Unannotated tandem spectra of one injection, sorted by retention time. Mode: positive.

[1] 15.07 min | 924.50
914.921	20
910.475	25
908.173	25
879.409	21
703.352	21
702.350	41
417.225	21
416.314	21
416.218	100
398.205	30
248.127	43
147.077	27
136.077	38
120.082	44

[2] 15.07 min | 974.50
972.126	25
971.578	33
952.296	20
815.436	22
740.294	21
703.347	36
702.343	59
417.220	20
416.216	100
398.207	26
248.125	30
147.075	26
136.076	27
120.080	33

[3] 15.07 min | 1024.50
944.444	19
703.349	29
702.344	66
684.336	21
556.272	18
417.221	27
416.216	100
398.204	25
288.156	25
270.144	21
248.124	35
147.077	24
136.076	21
120.081	35

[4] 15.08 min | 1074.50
1062.176	18
1060.739	18
1058.638	20
703.337	20
702.338	56
645.318	17
556.274	17
454.161	18
417.217	19
416.214	100
288.155	23
248.123	29
147.076	23
120.080	21

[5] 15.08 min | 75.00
72.080	3
69.043	18
65.035	7
61.031	11
60.079	8
59.050	100
58.066	4
56.050	4
55.053	4
53.039	9
53.003	12
52.028	3
51.024	10

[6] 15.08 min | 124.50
122.098	18
121.031	29
119.090	13
118.088	100
108.081	10
107.077	11
91.055	13
78.041	10
77.041	12
72.083	12
65.039	29
59.073	17
59.049	35
58.065	59

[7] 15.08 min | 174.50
167.079	17
166.076	100
165.068	100
163.039	10
162.114	10
158.154	34
153.069	12
152.063	11
149.022	34
141.072	14
135.114	8
135.043	9
115.054	11
73.065	8

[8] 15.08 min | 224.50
222.113	13
220.182	28
219.172	13
217.107	13
205.159	45
177.058	22
165.060	14
159.064	24
149.024	100
147.114	13
145.101	13
133.101	15
130.073	13
93.068	15

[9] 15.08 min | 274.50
267.131	4
256.301	14
254.250	4
209.118	4
205.085	8
201.050	5
182.105	3
181.102	26
166.079	10
165.070	5
150.029	11
149.023	100
121.030	4
57.070	4

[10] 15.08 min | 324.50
318.277	21
317.113	31
315.347	26
314.339	77
313.239	47
312.323	100
311.218	19
287.193	21
285.199	34
277.214	48
267.123	27
157.103	23
119.049	32
112.893	26

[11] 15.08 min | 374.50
369.160	12
367.192	22
365.166	16
358.228	28
355.064	13
354.237	15
353.184	14
352.202	20
351.190	55
267.126	15
149.024	50
147.068	13
121.064	21
105.071	100

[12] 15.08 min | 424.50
421.220	18
419.245	13
417.321	33
416.316	100
415.206	10
409.164	35
387.182	19
341.284	22
323.272	28
267.121	15
205.196	15
149.132	14
121.100	13
119.084	10

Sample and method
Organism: Homo sapiens
MS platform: TripleTOF 5600+
Study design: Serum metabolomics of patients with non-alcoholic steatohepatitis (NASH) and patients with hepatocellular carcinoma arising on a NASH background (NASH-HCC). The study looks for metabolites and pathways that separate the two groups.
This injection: method: SWATH positive mode; material: serum; clinical group: NASH without carcinoma
Data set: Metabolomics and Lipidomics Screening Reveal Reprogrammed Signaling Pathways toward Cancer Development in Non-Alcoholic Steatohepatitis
